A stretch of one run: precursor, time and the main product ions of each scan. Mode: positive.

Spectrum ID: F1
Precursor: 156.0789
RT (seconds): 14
156.0795 -- 9
118.0353 -- 7
111.0756 -- 4
110.0741 -- 100
105.0068 -- 5
95.0625 -- 9
93.0473 -- 22
83.0623 -- 39
82.0548 -- 15
81.0490 -- 5

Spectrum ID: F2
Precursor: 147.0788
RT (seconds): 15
130.0878 -- 4
130.0527 -- 12
102.0585 -- 3
84.0837 -- 49
84.0470 -- 100

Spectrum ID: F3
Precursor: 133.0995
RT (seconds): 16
123.0192 -- 31
116.0739 -- 48
115.0524 -- 9
114.0745 -- 14
102.0228 -- 11
91.0598 -- 9
90.0576 -- 100
87.0829 -- 19
86.0728 -- 9
75.0276 -- 10

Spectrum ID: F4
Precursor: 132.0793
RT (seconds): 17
132.0794 -- 92
116.0717 -- 3
115.0534 -- 5
114.0705 -- 4
90.0578 -- 100
87.0839 -- 4
87.0580 -- 17
84.9558 -- 2

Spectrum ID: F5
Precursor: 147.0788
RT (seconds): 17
130.0893 -- 2
130.0523 -- 18
102.0580 -- 3
85.0316 -- 3
84.0834 -- 10
84.0472 -- 100

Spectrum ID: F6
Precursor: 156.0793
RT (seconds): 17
156.0791 -- 7
111.0774 -- 3
110.0741 -- 100
95.0626 -- 11
93.0480 -- 42
83.0625 -- 42
82.0558 -- 27
81.0468 -- 9

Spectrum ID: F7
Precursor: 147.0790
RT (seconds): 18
130.0524 -- 20
102.0579 -- 4
85.0305 -- 2
84.0833 -- 13
84.0472 -- 100

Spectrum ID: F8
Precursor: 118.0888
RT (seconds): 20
118.0890 -- 100
106.8676 -- 4

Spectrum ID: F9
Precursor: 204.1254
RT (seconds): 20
204.1244 -- 36
166.0017 -- 9
144.1061 -- 22
123.0565 -- 8
112.1103 -- 8
85.0901 -- 9
85.0310 -- 100
84.0836 -- 8
84.0465 -- 44
74.9785 -- 8

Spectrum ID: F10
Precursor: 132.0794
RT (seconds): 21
132.0800 -- 56
116.0780 -- 6
114.0694 -- 4
91.0567 -- 3
90.0586 -- 100
87.0821 -- 6
87.0587 -- 19
86.0986 -- 34
85.0423 -- 14
84.0507 -- 5

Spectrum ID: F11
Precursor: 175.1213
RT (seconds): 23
175.1210 -- 100
147.0009 -- 11
130.0977 -- 33
128.9875 -- 11
116.0751 -- 43
112.0889 -- 18
112.0249 -- 15
98.0684 -- 13
84.9605 -- 22
81.0739 -- 11

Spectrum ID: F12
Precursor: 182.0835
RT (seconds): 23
165.0571 -- 5
147.0488 -- 7
136.0778 -- 53
131.9747 -- 6
123.0475 -- 31
119.0520 -- 66
107.0512 -- 6
103.0579 -- 6
95.0518 -- 42
91.0576 -- 100

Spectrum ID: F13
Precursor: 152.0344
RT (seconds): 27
136.0449 -- 16
135.0336 -- 12
128.9221 -- 9
128.0465 -- 16
126.9280 -- 17
124.0267 -- 21
110.0384 -- 100
107.0316 -- 16
105.0727 -- 13
82.0400 -- 26

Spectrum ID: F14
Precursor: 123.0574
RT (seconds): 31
123.0585 -- 100
105.0463 -- 6
99.0064 -- 6
96.0483 -- 21
93.0482 -- 6
81.0554 -- 6
80.0523 -- 74
79.0419 -- 6

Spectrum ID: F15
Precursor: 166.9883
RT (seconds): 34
141.9926 -- 9
124.0919 -- 15
121.9671 -- 13
120.9437 -- 9
116.9667 -- 9
111.0953 -- 10
92.0646 -- 13
88.9548 -- 10
84.9624 -- 100
76.9568 -- 9

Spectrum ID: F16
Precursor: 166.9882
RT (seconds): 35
151.0288 -- 10
149.9819 -- 13
125.9727 -- 12
119.9465 -- 13
106.9687 -- 10
102.9704 -- 18
97.9680 -- 11
90.9516 -- 12
84.9634 -- 100
76.9562 -- 9

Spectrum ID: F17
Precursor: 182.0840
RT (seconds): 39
153.9601 -- 27
136.0789 -- 40
131.9738 -- 52
118.9445 -- 32
113.9668 -- 100
97.9707 -- 41
91.0576 -- 39
90.9542 -- 37
84.9628 -- 49
74.9564 -- 37

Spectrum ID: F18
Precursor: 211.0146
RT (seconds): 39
204.9473 -- 14
202.9772 -- 16
136.9562 -- 24
135.9465 -- 14
132.1041 -- 48
120.0819 -- 13
119.0062 -- 14
86.0997 -- 100
84.9653 -- 13
75.9457 -- 14

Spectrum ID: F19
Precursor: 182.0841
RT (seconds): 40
159.9740 -- 44
136.9551 -- 55
131.9772 -- 100
115.9830 -- 42
113.9668 -- 68
97.9726 -- 58
95.9760 -- 27
95.0521 -- 33
90.9497 -- 51
84.9618 -- 63

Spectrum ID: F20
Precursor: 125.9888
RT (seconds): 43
120.9854 -- 12
117.0171 -- 13
102.9728 -- 10
101.9317 -- 7
99.0146 -- 21
94.0456 -- 7
84.9624 -- 100
79.0001 -- 5

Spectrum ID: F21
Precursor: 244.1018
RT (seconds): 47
204.9484 -- 2
200.9926 -- 2
166.0870 -- 9
154.9464 -- 3
121.0869 -- 15
120.0832 -- 100
120.0549 -- 3
103.0562 -- 21
79.0559 -- 4

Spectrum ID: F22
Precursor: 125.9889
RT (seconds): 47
122.0192 -- 10
104.8083 -- 4
102.9746 -- 10
84.9622 -- 100

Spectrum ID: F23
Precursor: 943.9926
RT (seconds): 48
943.9844 -- 100
624.1822 -- 12
523.9015 -- 15
511.3054 -- 20
492.3337 -- 11
455.1780 -- 13
431.7776 -- 11
422.3258 -- 14
394.8014 -- 12
184.9957 -- 11

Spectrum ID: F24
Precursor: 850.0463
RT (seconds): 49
809.0023 -- 13
808.0051 -- 100
693.9861 -- 13
675.9686 -- 12
583.9764 -- 9
432.9357 -- 11
247.9373 -- 12
245.9375 -- 30
185.9566 -- 11
175.9907 -- 13

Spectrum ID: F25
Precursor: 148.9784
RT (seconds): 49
121.0412 -- 11
120.9841 -- 10
108.9589 -- 13
105.0507 -- 9
103.0563 -- 12
99.0105 -- 12
95.0526 -- 10
84.9626 -- 100
84.0492 -- 8
77.0401 -- 13

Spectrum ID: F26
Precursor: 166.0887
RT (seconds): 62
136.9568 -- 12
121.0848 -- 8
120.0836 -- 100
118.9453 -- 5
105.0492 -- 5
103.0560 -- 41
102.0504 -- 4
93.0735 -- 5
84.9617 -- 9
79.0566 -- 6

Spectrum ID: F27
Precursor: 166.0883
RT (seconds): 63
120.0830 -- 100
118.9458 -- 5
108.9634 -- 4
105.0481 -- 4
103.0564 -- 44
93.0721 -- 10
91.0561 -- 9
90.9497 -- 6
84.9624 -- 6
79.0576 -- 4

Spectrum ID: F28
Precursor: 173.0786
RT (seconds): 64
155.0927 -- 7
150.9764 -- 9
138.9928 -- 14
132.9606 -- 7
121.9847 -- 7
108.9603 -- 7
102.9723 -- 8
98.1013 -- 11
85.9681 -- 7
84.9620 -- 100

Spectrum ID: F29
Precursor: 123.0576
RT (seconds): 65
123.0580 -- 100
105.0476 -- 4
96.0455 -- 20
80.0534 -- 82
78.0350 -- 10

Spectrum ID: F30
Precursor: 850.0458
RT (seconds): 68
808.0035 -- 100
675.9748 -- 24
655.9771 -- 15
543.9471 -- 12
347.9770 -- 12
319.9354 -- 16
299.9345 -- 13
266.9331 -- 14
247.9422 -- 14
245.9390 -- 37

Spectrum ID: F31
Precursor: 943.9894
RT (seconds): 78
943.9959 -- 100
780.9387 -- 10
736.4684 -- 12
573.0719 -- 16
527.7569 -- 10
480.9864 -- 11
468.2811 -- 9
439.9293 -- 22
408.8608 -- 16
407.8047 -- 9

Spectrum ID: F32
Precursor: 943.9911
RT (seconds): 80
943.9913 -- 100
865.4717 -- 12
662.2985 -- 15
548.6753 -- 15
545.7284 -- 22
481.1967 -- 14
441.7658 -- 14
372.2772 -- 21
339.9793 -- 15
164.9950 -- 13

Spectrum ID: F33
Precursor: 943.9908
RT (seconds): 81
943.9824 -- 100
671.6115 -- 17
468.8159 -- 21
451.2816 -- 24
409.9553 -- 16
346.8838 -- 22
324.7439 -- 16
311.9921 -- 18
225.0062 -- 15
102.0549 -- 19

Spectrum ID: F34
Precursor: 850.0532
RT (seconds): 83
809.0109 -- 23
808.0034 -- 100
807.9354 -- 11
655.9758 -- 14
563.9639 -- 14
471.9673 -- 10
299.9301 -- 12
248.9156 -- 16
245.9385 -- 24
175.9886 -- 12

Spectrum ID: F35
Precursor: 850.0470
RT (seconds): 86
850.0516 -- 9
809.0129 -- 18
808.0018 -- 100
675.9787 -- 14
563.9609 -- 12
543.9576 -- 12
359.9378 -- 8
321.9291 -- 9
319.9349 -- 9
254.9727 -- 8

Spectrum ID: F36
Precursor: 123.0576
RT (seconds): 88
123.0573 -- 100
105.0484 -- 3
96.0454 -- 24
81.0569 -- 9
80.0526 -- 64

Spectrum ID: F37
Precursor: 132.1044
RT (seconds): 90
121.9708 -- 15
117.0511 -- 6
99.0080 -- 14
90.9507 -- 15
84.9612 -- 100

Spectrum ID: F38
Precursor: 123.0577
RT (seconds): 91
123.0568 -- 100
106.0057 -- 3
103.9994 -- 10
99.0136 -- 11
96.0449 -- 19
80.0519 -- 83
78.0368 -- 6

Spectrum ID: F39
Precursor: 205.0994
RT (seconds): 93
188.0710 -- 100
146.0629 -- 92
144.0824 -- 91
143.0780 -- 53
142.0681 -- 25
130.0648 -- 22
119.0679 -- 26
118.0668 -- 92
117.0634 -- 21
115.0574 -- 29

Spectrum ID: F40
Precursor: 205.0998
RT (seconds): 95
188.0722 -- 48
160.0825 -- 21
146.0648 -- 100
144.0826 -- 39
143.0738 -- 59
133.0102 -- 20
132.0853 -- 25
118.0678 -- 90
117.0596 -- 28
115.0567 -- 14

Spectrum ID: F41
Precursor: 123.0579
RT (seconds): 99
123.0579 -- 100
97.0007 -- 8
96.0473 -- 17
80.0538 -- 49
78.0351 -- 6

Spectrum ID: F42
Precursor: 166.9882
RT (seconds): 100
149.0092 -- 11
139.9904 -- 11
136.0738 -- 8
123.9695 -- 9
120.9793 -- 13
120.0835 -- 20
98.9515 -- 8
90.9500 -- 16
84.9626 -- 100
74.9429 -- 14

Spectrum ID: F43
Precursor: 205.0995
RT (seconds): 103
188.0724 -- 46
159.0957 -- 19
146.0625 -- 98
144.0835 -- 38
143.0764 -- 29
142.0688 -- 17
130.0697 -- 14
118.0675 -- 100
117.0590 -- 16
91.0566 -- 22

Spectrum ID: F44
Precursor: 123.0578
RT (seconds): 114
123.0574 -- 100
96.0464 -- 26
80.0513 -- 75

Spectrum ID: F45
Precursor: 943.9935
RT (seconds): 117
943.9877 -- 100
719.5795 -- 10
645.1838 -- 12
621.7230 -- 11
578.2291 -- 11
537.8115 -- 13
518.6536 -- 14
491.4740 -- 16
410.4419 -- 11
406.9412 -- 14

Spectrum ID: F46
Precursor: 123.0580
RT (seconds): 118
123.0588 -- 97
96.0428 -- 14
80.0524 -- 100
78.0357 -- 12

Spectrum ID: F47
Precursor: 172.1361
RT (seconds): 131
172.1345 -- 17
150.0167 -- 19
126.9278 -- 11
121.0063 -- 16
113.0070 -- 12
108.9611 -- 57
100.9937 -- 12
100.9445 -- 14
85.1180 -- 10
84.9617 -- 100

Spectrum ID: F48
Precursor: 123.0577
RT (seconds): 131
123.0593 -- 100
105.0499 -- 8
99.0047 -- 9
98.9411 -- 8
80.0527 -- 85

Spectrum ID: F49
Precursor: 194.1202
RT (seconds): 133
188.9288 -- 24
136.9541 -- 17
135.0455 -- 100
118.9436 -- 21
110.0758 -- 13
107.9664 -- 23
107.0525 -- 47
95.0159 -- 11
90.9501 -- 12
74.9780 -- 18

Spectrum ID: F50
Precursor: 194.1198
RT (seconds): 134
194.1178 -- 28
154.9439 -- 9
136.9504 -- 17
135.0465 -- 100
134.9745 -- 12
133.0994 -- 10
107.0508 -- 98
106.9943 -- 9
105.0472 -- 27
84.9609 -- 10

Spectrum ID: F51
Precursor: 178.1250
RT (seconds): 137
178.1247 -- 25
119.0510 -- 29
92.0605 -- 5
91.0569 -- 100

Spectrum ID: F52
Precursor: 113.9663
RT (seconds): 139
108.9618 -- 32
97.0697 -- 9
96.0830 -- 11
90.9517 -- 100
79.0593 -- 8
75.0469 -- 10

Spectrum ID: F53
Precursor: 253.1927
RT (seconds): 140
253.1926 -- 71
181.1069 -- 18
180.1042 -- 94
152.1093 -- 15
123.1204 -- 88
110.0639 -- 12
95.0882 -- 16
84.0837 -- 41
81.0721 -- 100
79.0562 -- 14

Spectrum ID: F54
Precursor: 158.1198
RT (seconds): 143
141.0915 -- 6
134.0629 -- 5
117.9648 -- 5
105.0727 -- 5
97.0695 -- 12
95.0889 -- 100
93.0732 -- 20
91.0564 -- 9
81.0717 -- 17
79.0561 -- 17

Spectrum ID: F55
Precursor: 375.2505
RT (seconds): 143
170.1204 -- 100
153.0938 -- 16
152.1086 -- 9
142.1252 -- 20
135.0825 -- 15
125.0980 -- 31
124.1137 -- 17
107.0882 -- 17
97.1039 -- 41
83.0887 -- 27

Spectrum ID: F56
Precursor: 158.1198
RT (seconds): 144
143.0749 -- 6
141.0951 -- 6
96.0926 -- 8
95.0877 -- 100
93.0715 -- 14
88.9564 -- 6
83.0867 -- 7
81.0729 -- 23
79.0568 -- 10
74.9391 -- 6

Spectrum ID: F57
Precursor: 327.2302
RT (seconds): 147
325.2522 -- 8
171.1517 -- 36
155.1278 -- 13
154.1253 -- 100
140.1104 -- 9
137.0994 -- 10
109.1043 -- 23
95.0877 -- 16
91.0569 -- 9
81.0735 -- 12

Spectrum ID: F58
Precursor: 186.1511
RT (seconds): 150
169.1255 -- 8
123.1193 -- 11
116.9740 -- 4
105.0720 -- 6
95.0877 -- 6
91.0553 -- 4
83.0885 -- 5
82.0749 -- 6
81.0729 -- 100
79.0573 -- 27

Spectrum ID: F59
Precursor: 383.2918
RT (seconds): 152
383.2947 -- 20
213.1980 -- 26
196.1719 -- 100
182.1566 -- 42
168.1416 -- 41
154.1255 -- 49
109.1044 -- 15
95.0881 -- 27
93.0720 -- 18
81.0715 -- 15

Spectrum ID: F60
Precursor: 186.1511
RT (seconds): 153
180.0124 -- 5
169.1220 -- 8
141.0235 -- 5
136.0806 -- 5
123.1191 -- 14
109.1031 -- 16
95.0186 -- 9
91.0569 -- 11
81.0720 -- 100
79.0566 -- 7

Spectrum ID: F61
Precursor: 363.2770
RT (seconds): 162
251.1496 -- 10
171.0155 -- 100
156.9996 -- 25
155.0210 -- 45
153.0076 -- 24
137.0113 -- 37
121.0177 -- 10
95.0868 -- 11
81.0731 -- 23
79.0570 -- 7

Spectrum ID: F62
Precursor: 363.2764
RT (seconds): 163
173.0176 -- 6
172.0168 -- 10
171.0164 -- 100
157.0003 -- 11
155.0210 -- 40
153.0049 -- 33
137.0099 -- 23
121.0156 -- 8
93.0398 -- 6
75.0284 -- 8

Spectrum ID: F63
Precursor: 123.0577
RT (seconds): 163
123.0580 -- 66
117.9624 -- 25
108.0620 -- 15
104.0605 -- 16
99.9494 -- 17
90.9497 -- 25
80.9347 -- 13
80.0541 -- 100
78.0378 -- 13
77.9951 -- 12

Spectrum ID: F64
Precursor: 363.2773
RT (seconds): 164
172.0190 -- 11
171.0169 -- 100
157.0014 -- 11
155.0228 -- 44
153.0055 -- 50
137.0112 -- 34
121.0165 -- 18
119.0000 -- 10
107.0878 -- 11
75.0306 -- 12

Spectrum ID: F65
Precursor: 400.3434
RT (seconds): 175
400.3428 -- 24
398.2427 -- 100
341.2691 -- 5
200.2023 -- 4
144.1058 -- 4
86.0352 -- 3
85.0308 -- 88
81.0723 -- 4

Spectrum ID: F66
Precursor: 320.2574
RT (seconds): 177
320.2555 -- 100
318.2467 -- 34
274.0154 -- 21
273.2273 -- 16
253.1057 -- 11
128.0699 -- 10
116.9549 -- 11
105.0716 -- 34
95.0861 -- 12
81.0733 -- 16

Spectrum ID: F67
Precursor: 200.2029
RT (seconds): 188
200.2041 -- 100
141.9599 -- 6
114.0920 -- 5
105.0482 -- 6
104.9521 -- 5
102.0906 -- 12
88.0759 -- 10
87.0483 -- 5
84.0887 -- 5
81.0706 -- 10

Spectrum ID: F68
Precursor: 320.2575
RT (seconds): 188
320.2596 -- 100
302.2377 -- 16
259.9360 -- 16
233.0816 -- 15
224.0018 -- 15
184.0768 -- 15
126.0066 -- 16
123.0855 -- 15
116.9733 -- 18
108.0772 -- 16

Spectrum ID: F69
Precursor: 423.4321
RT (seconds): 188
423.4345 -- 16
376.2588 -- 13
350.3493 -- 14
284.2972 -- 18
144.1048 -- 10
123.1179 -- 29
86.0993 -- 10
85.0318 -- 22
84.0837 -- 100
81.0731 -- 27

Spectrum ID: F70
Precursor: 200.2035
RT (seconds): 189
200.2038 -- 100
153.9565 -- 7
132.9637 -- 22
130.1244 -- 7
116.1088 -- 6
114.9494 -- 8
111.0224 -- 7
102.0887 -- 11
88.0806 -- 19
86.0634 -- 7

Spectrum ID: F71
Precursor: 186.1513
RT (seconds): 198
169.1245 -- 6
151.1135 -- 5
133.1047 -- 9
123.1199 -- 9
107.0870 -- 11
95.0235 -- 5
82.0790 -- 6
81.0730 -- 100
80.0603 -- 8
79.0567 -- 24

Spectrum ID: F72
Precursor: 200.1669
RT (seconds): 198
154.9659 -- 12
119.0900 -- 14
118.0799 -- 11
97.0667 -- 14
95.0877 -- 73
94.0733 -- 11
91.0570 -- 22
83.0872 -- 10
81.0732 -- 100
79.0574 -- 13

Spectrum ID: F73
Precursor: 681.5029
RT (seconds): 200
352.2493 -- 34
306.2391 -- 10
222.1481 -- 14
194.1183 -- 100
184.0755 -- 40
165.1166 -- 17
150.0929 -- 16
94.0287 -- 30
86.0992 -- 23
81.0212 -- 81

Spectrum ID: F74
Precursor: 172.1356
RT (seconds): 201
109.1048 -- 89
107.0889 -- 23
105.0477 -- 17
95.0874 -- 30
95.0515 -- 18
94.0767 -- 19
93.0719 -- 25
83.0893 -- 19
81.0726 -- 100
79.0565 -- 26

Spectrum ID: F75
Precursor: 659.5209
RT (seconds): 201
184.0770 -- 48
173.1196 -- 21
155.1102 -- 24
125.0989 -- 23
109.1035 -- 90
97.0682 -- 27
95.0882 -- 57
83.0873 -- 28
81.0727 -- 100
79.0574 -- 37

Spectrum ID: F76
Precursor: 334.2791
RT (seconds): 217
323.2550 -- 8
257.2725 -- 20
256.2669 -- 43
128.9376 -- 5
106.0681 -- 9
105.0715 -- 5
105.0442 -- 5
97.1052 -- 6
88.0776 -- 6
79.0243 -- 100

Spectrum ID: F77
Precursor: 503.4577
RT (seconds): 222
503.4585 -- 48
432.3810 -- 14
431.3747 -- 19
430.3697 -- 82
364.3246 -- 21
123.1191 -- 94
110.0637 -- 20
95.0878 -- 39
84.0836 -- 38
81.0728 -- 100

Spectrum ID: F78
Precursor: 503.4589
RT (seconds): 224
503.4574 -- 71
432.3819 -- 19
431.3727 -- 19
430.3710 -- 76
364.3257 -- 21
123.1193 -- 65
110.0633 -- 22
95.0879 -- 46
84.0833 -- 31
81.0725 -- 100

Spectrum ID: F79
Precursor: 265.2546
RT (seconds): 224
265.2568 -- 64
121.1065 -- 17
109.1042 -- 34
107.0882 -- 20
105.0484 -- 20
95.0882 -- 100
93.0727 -- 50
83.0876 -- 62
81.0726 -- 93
79.0562 -- 68

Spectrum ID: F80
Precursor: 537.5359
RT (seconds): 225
282.2838 -- 16
257.2676 -- 23
256.2665 -- 100
130.1229 -- 5
102.0938 -- 6
97.1038 -- 4
95.0888 -- 4
88.0783 -- 11
83.0874 -- 7
81.0734 -- 5

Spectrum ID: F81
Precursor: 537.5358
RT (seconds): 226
283.2837 -- 6
282.2826 -- 15
257.2679 -- 11
256.2671 -- 100
116.1087 -- 4
102.0938 -- 5
95.0884 -- 9
93.0724 -- 5
88.0786 -- 11
83.0884 -- 15

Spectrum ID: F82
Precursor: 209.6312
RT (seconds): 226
186.0243 -- 19
177.9884 -- 20
172.0064 -- 38
149.9875 -- 38
148.9913 -- 20
139.9911 -- 33
108.9576 -- 28
107.9787 -- 19
89.9657 -- 100
86.0649 -- 18

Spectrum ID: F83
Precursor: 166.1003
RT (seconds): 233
124.0897 -- 100
102.9754 -- 8
84.0568 -- 4

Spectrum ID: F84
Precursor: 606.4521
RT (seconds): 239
606.4536 -- 9
588.4355 -- 5
184.0754 -- 100
125.0029 -- 41
105.1120 -- 6
104.1107 -- 51
98.9847 -- 5
86.0994 -- 53
85.0328 -- 5
81.0724 -- 6

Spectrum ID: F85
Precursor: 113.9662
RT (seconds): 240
108.9630 -- 52
100.9464 -- 27
100.0070 -- 5
98.9449 -- 13
90.9509 -- 100
89.9524 -- 11
88.9547 -- 15

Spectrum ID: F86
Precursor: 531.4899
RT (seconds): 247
531.4881 -- 50
460.4125 -- 16
459.4060 -- 19
458.4008 -- 66
392.3541 -- 25
123.1195 -- 92
110.0639 -- 20
95.0880 -- 43
84.0836 -- 31
81.0728 -- 100

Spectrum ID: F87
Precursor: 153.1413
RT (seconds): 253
153.1400 -- 100
137.1042 -- 12
110.9440 -- 10
105.5110 -- 11

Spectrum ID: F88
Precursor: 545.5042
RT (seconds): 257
545.5056 -- 51
472.4146 -- 65
406.3713 -- 20
124.1237 -- 13
123.1194 -- 100
110.0622 -- 12
95.0877 -- 20
84.0840 -- 38
81.0730 -- 82
79.0581 -- 15

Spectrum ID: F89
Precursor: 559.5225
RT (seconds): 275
559.5213 -- 68
488.4476 -- 16
487.4335 -- 16
486.4300 -- 49
420.3820 -- 17
123.1201 -- 98
110.0616 -- 21
95.0878 -- 37
84.0821 -- 24
81.0727 -- 100

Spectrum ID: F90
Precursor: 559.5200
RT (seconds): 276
559.5188 -- 71
488.4501 -- 24
486.4300 -- 77
420.3893 -- 22
123.1189 -- 100
110.0626 -- 52
95.0886 -- 49
84.0828 -- 22
81.0719 -- 77
79.0569 -- 16

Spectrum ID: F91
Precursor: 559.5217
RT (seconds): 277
559.5253 -- 54
487.4396 -- 15
486.4316 -- 59
420.3849 -- 19
123.1200 -- 100
121.1046 -- 10
110.0629 -- 20
95.0894 -- 23
84.0842 -- 29
81.0721 -- 78

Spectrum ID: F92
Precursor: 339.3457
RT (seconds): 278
224.2140 -- 45
136.1219 -- 67
121.1052 -- 30
97.1048 -- 49
97.0650 -- 52
93.0706 -- 27
91.0565 -- 32
86.0626 -- 42
83.0886 -- 62
81.0715 -- 100

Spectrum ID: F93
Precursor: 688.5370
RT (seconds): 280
490.4629 -- 7
237.2417 -- 14
236.2393 -- 100
224.2417 -- 11
184.0754 -- 43
125.0020 -- 13
93.0733 -- 8
86.0992 -- 17
82.0670 -- 10
79.0569 -- 7

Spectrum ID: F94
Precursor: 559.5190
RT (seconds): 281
559.5251 -- 54
488.4433 -- 14
486.4318 -- 35
124.1220 -- 11
123.1190 -- 100
109.1022 -- 16
95.0875 -- 12
84.0846 -- 29
83.0888 -- 15
81.0730 -- 97

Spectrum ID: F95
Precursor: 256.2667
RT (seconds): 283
256.2668 -- 100
195.0810 -- 11
151.0260 -- 10
146.0741 -- 13
88.0779 -- 10
84.0825 -- 12
81.0715 -- 13

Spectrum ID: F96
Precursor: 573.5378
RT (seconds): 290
573.5327 -- 43
501.4612 -- 9
500.4483 -- 19
123.1186 -- 100
110.0617 -- 13
95.0906 -- 8
90.0577 -- 6
84.0855 -- 11
81.0733 -- 44
79.0583 -- 7

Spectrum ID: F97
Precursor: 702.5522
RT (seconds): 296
268.2629 -- 8
251.2584 -- 12
250.2544 -- 73
238.2551 -- 11
184.0759 -- 100
125.0023 -- 20
95.0886 -- 5
86.0988 -- 16
82.0673 -- 9
81.0730 -- 5

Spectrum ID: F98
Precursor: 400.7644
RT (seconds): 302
256.0037 -- 16
199.9364 -- 32
184.0754 -- 100
170.0121 -- 16
125.0038 -- 29
116.9877 -- 18
105.0473 -- 15
98.9867 -- 21
86.0994 -- 67
81.0730 -- 15

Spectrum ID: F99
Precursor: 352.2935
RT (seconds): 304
264.2744 -- 37
256.2660 -- 12
184.0757 -- 100
125.0019 -- 78
98.9874 -- 29
95.0740 -- 11
86.0993 -- 91
82.0679 -- 16
81.0725 -- 23
79.0582 -- 17

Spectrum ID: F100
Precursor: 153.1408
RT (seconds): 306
153.1418 -- 100
98.0868 -- 14
96.0800 -- 3

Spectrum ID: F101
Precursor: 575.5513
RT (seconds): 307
575.5526 -- 51
573.5404 -- 18
503.4625 -- 15
502.4650 -- 25
124.1235 -- 13
123.1201 -- 100
110.0637 -- 16
84.0836 -- 34
81.0725 -- 58
79.0574 -- 13

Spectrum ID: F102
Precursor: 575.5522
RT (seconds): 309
575.5504 -- 68
573.5391 -- 17
502.4621 -- 33
500.4421 -- 18
436.4134 -- 14
123.1195 -- 100
110.0613 -- 15
95.0886 -- 21
84.0840 -- 36
81.0723 -- 87

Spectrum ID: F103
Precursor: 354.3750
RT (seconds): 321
354.3725 -- 100
352.3375 -- 21
324.3217 -- 15
184.0790 -- 27
125.0044 -- 15
106.0687 -- 18
102.0946 -- 17
97.1070 -- 16
95.0524 -- 27
86.0980 -- 36

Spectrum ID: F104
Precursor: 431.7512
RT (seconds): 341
184.0754 -- 43
170.9983 -- 31
167.0038 -- 42
156.9968 -- 34
155.0028 -- 47
153.9938 -- 42
140.9853 -- 63
125.0024 -- 60
98.9872 -- 36
86.0993 -- 100

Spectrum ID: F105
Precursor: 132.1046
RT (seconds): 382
121.9678 -- 100
117.5269 -- 13
80.9396 -- 5

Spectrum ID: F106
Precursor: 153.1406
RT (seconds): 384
153.1407 -- 100
125.1092 -- 15
110.9108 -- 5
109.0756 -- 7
106.0515 -- 6
96.0843 -- 11
82.0446 -- 7

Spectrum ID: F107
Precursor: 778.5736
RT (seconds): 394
389.3051 -- 6
184.0757 -- 100
125.0021 -- 18
105.0734 -- 5
95.0884 -- 5
93.0725 -- 6
91.0563 -- 6
86.0987 -- 25
81.0721 -- 7
79.0568 -- 5

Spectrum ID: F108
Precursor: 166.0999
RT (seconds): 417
166.1005 -- 20
149.0733 -- 4
125.0940 -- 7
124.0899 -- 100
120.0845 -- 4
110.0647 -- 3
95.0908 -- 5
84.9654 -- 3
83.0636 -- 14
80.0507 -- 3

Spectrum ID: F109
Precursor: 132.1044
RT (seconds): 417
126.9841 -- 8
124.9679 -- 7
121.9672 -- 100
100.9534 -- 3
98.0080 -- 11
86.0998 -- 13

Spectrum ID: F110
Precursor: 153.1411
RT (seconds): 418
153.1411 -- 100
138.0806 -- 6
124.0955 -- 13
114.0874 -- 4
111.0967 -- 5
96.0844 -- 11

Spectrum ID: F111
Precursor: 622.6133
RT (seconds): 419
622.6155 -- 27
268.2652 -- 20
264.2728 -- 83
250.2571 -- 58
237.2414 -- 42
236.2404 -- 100
96.0845 -- 33
93.0728 -- 20
91.0574 -- 19
82.0675 -- 60

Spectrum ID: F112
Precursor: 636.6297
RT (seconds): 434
636.6339 -- 6
268.2653 -- 9
264.2703 -- 15
251.2587 -- 13
250.2559 -- 100
236.2392 -- 17
96.0833 -- 8
93.0733 -- 9
82.0680 -- 30
79.0552 -- 7

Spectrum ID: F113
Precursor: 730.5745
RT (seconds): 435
339.2924 -- 23
337.2769 -- 7
185.0776 -- 6
184.0759 -- 100
125.0029 -- 21
95.0886 -- 10
93.0721 -- 6
86.0996 -- 26
83.0882 -- 7
81.0727 -- 8

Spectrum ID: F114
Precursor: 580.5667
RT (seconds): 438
282.2841 -- 29
254.2841 -- 19
251.2535 -- 17
250.2547 -- 100
237.2429 -- 18
236.2402 -- 26
222.2245 -- 13
208.2093 -- 28
82.0681 -- 32
81.0732 -- 14

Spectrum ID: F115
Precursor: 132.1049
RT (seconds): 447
132.1046 -- 6
123.9687 -- 9
121.9688 -- 100
106.0673 -- 4
98.9547 -- 6
95.0511 -- 5
92.9516 -- 4
86.0984 -- 20
79.0559 -- 8

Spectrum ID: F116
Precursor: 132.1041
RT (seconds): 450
132.1059 -- 12
121.9678 -- 100
114.0955 -- 8
98.9488 -- 3
95.0486 -- 6
86.0995 -- 25
85.9290 -- 5
85.0848 -- 11
77.0403 -- 5

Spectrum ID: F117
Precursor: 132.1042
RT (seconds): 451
129.0201 -- 3
123.9673 -- 21
121.9682 -- 100
116.9747 -- 6
107.9562 -- 5
106.0659 -- 11
98.9492 -- 7
86.1005 -- 7
79.0571 -- 6

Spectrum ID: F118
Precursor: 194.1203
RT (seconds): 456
194.1191 -- 6
151.0977 -- 10
135.0484 -- 100
121.0290 -- 15
107.0543 -- 36

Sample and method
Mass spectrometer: maXis
Study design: Mice were infected with Leishmania major in the footpad, and infected and uninfected footpad tissue was collected to profile host metabolite changes in cutaneous leishmaniasis. Tissue was extracted with aqueous and organic solvents and analysed by untargeted LC-MS/MS.
Run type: pooled QC
Study: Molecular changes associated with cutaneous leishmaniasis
